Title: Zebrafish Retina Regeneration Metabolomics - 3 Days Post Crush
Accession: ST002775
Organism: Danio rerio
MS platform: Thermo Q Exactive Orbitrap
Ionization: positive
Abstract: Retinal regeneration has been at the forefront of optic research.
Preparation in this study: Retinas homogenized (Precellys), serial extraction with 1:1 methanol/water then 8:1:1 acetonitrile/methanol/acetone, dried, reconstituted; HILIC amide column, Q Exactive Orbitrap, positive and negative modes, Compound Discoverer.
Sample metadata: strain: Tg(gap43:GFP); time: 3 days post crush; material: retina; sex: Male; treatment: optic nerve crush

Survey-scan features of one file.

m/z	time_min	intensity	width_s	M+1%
185.128	8.68	1.1e6	13	20
132.077	8.68	8.8e5	14	-
104.107	8.68	3.5e5	7	-
333.128	8.68	1.9e5	18	-
156.064	8.68	1.8e5	13	-
156.074	8.70	1.4e6	27	-
309.165	8.70	9.3e5	14	15
81.045	8.70	2.5e5	15	-
79.022	8.72	9.7e5	6	-
369.249	8.72	3.2e5	16	24
851.263	8.72	2.6e5	9	-
375.066	8.72	1.6e5	22	-
205.155	8.73	3.9e5	20	-
93.045	8.73	2.1e5	9	-
156.051	8.73	1.3e5	10	-
200.041	8.75	1.0e6	23	9
373.068	8.77	3.2e5	23	-
444.031	8.77	2.1e5	5	-
606.084	8.77	1.6e5	4	-
399.144	8.79	1.6e6	28	-
325.160	8.79	2.4e5	8	-
243.158	8.80	1.8e5	10	-
298.017	8.80	1.3e5	15	-
283.019	8.82	3.3e5	28	-
240.029	8.82	2.1e5	30	-
206.055	8.82	1.7e5	29	-
227.655	8.82	1.4e5	13	-
120.966	8.82	1.2e5	27	-
114.066	8.84	1.2e6	118	-
156.080	8.84	9.3e5	10	-
142.948	8.84	5.8e5	26	-
164.008	8.84	3.6e5	30	-
319.999	8.84	2.1e5	18	-
305.001	8.84	1.5e5	28	-
400.148	8.86	2.5e5	28	-
185.990	8.87	2.1e5	27	-
292.000	8.87	1.4e5	24	-
262.907	8.89	1.6e5	21	-
177.123	8.91	1.7e5	30	-
427.095	8.93	1.0e6	15	15
449.077	8.93	4.6e5	14	14
164.930	8.93	2.6e5	24	-
405.009	8.98	6.3e5	6	10
603.023	8.98	2.2e5	6	-
245.061	9.00	1.3e5	9	-
489.114	9.01	2.0e6	9	16
511.096	9.03	5.3e5	8	16
344.058	9.05	4.3e5	29	-
484.116	9.05	3.0e5	7	-
246.181	9.05	1.2e5	10	-
613.159	9.07	2.2e6	7	20
307.083	9.07	1.9e6	9	21
635.141	9.07	9.2e5	6	21
156.081	9.07	6.6e5	6	-
332.095	9.07	2.6e5	30	-
156.082	9.07	2.0e5	8	-
185.077	9.07	2.0e5	23	-
506.098	9.07	1.4e5	5	-
157.061	9.07	1.2e5	19	-
657.123	9.08	1.9e5	7	-
308.081	9.08	1.5e5	8	-
130.050	9.10	1.6e5	20	-
326.056	9.14	2.7e5	18	22
651.106	9.14	1.6e5	16	-
345.030	9.17	1.2e5	19	-
177.958	9.28	4.2e5	63	-
208.039	9.28	2.5e5	47	-
167.013	9.29	3.0e6	35	5
143.997	9.29	2.0e6	32	3
214.918	9.29	1.1e6	27	-
232.928	9.29	6.7e5	26	-
273.955	9.29	2.3e5	25	-
136.931	9.29	2.0e5	64	-
185.023	9.29	2.0e5	38	-
218.984	9.29	1.7e5	58	-
284.899	9.29	1.6e5	37	-
344.875	9.29	1.5e5	19	-
362.886	9.29	1.5e5	19	-
84.960	9.31	2.5e6	32	-
255.944	9.31	4.6e5	25	-
300.915	9.31	2.7e5	37	-
129.979	9.33	2.2e5	36	-
350.892	9.33	2.0e5	53	-
266.889	9.36	1.5e5	36	-
250.939	9.36	1.2e5	29	-
282.905	9.40	5.8e5	39	-
195.968	9.50	2.8e5	63	-
152.947	9.55	5.5e5	117	-
121.966	9.59	2.2e5	161	-
222.929	9.59	1.7e5	118	-
356.858	9.59	1.3e5	55	-
204.919	9.61	3.2e5	117	-
220.934	9.68	4.1e5	127	-
193.974	9.69	1.3e5	81	-
132.077	9.80	6.0e5	6	-
226.900	9.85	2.2e5	110	-
103.956	10.03	1.9e5	169	-
178.059	10.08	5.1e5	77	8
298.187	10.08	3.5e5	36	-
177.106	10.08	1.6e5	74	-
184.069	10.08	1.5e5	10	-
181.139	10.10	3.9e5	77	-
184.077	10.10	1.3e5	42	-
184.069	10.13	1.5e5	16	-
268.026	10.18	2.1e5	55	-
184.078	10.20	1.8e5	31	-
186.078	10.20	1.7e5	51	-
134.081	10.30	1.6e5	77	-
146.165	10.32	2.4e5	110	-
104.107	10.34	2.4e5	59	-
184.069	10.34	1.7e5	31	-
222.029	10.39	1.9e5	40	-
206.055	10.41	2.7e6	51	6
367.139	10.41	1.9e5	39	-
228.037	10.48	2.5e5	74	-
184.070	10.50	1.4e5	12	-
326.014	10.51	2.3e5	83	-
206.152	10.55	6.8e5	35	22
176.128	10.79	2.1e5	90	-
294.888	10.86	1.3e5	104	-
135.102	10.95	3.0e6	12	-
288.922	10.97	3.0e5	104	-
90.977	11.19	3.3e5	72	-
164.930	11.21	9.2e5	43	-
226.951	11.21	2.8e5	43	-
262.907	11.28	2.6e5	37	-
142.948	11.35	1.3e6	42	-
366.040	11.39	2.2e5	43	-
344.059	11.40	4.7e5	49	-
320.933	11.44	1.7e5	28	-
298.951	11.47	1.5e5	31	-
200.975	11.49	4.4e5	26	5
80.948	11.58	1.6e5	48	-
221.153	11.63	2.9e5	21	17
114.074	11.65	1.5e5	17	-
297.082	11.67	3.3e5	21	8
173.081	11.68	3.9e5	124	-
83.061	11.68	2.6e5	26	-
223.063	11.68	2.6e5	21	-
137.107	11.68	1.2e5	9	-
114.066	11.74	1.8e6	94	-
137.107	11.75	1.4e5	4	-
137.107	11.84	1.7e5	10	-
137.107	12.00	2.0e5	9	-
147.092	12.19	2.5e6	51	-
137.107	12.33	1.9e5	15	-
122.097	12.38	2.6e6	6	-
137.107	12.40	1.8e5	9	-
163.133	12.47	5.2e5	110	-
122.097	12.52	2.9e6	4	-
124.087	12.78	2.7e6	67	-
108.081	12.80	2.7e6	15	-
124.087	12.92	2.8e6	65	-
149.117	12.99	6.8e5	407	-
137.107	13.04	2.0e5	17	-
163.133	13.15	5.1e5	31	-
137.107	13.38	2.0e5	26	-
163.133	13.60	4.8e5	5	-
163.133	13.65	5.0e5	17	-
137.107	13.78	1.9e5	7	-
149.117	13.92	6.8e5	22	-
149.117	14.04	6.5e5	18	-
163.133	14.09	5.1e5	19	-
137.107	14.11	1.8e5	6	-
137.107	14.27	2.0e5	10	-
150.128	14.28	2.7e6	61	-
122.095	14.28	3.8e5	8	-
137.107	14.35	2.0e5	13	-
150.128	14.51	2.7e6	9	-
163.133	14.54	4.9e5	8	-
137.107	14.68	2.0e5	12	-
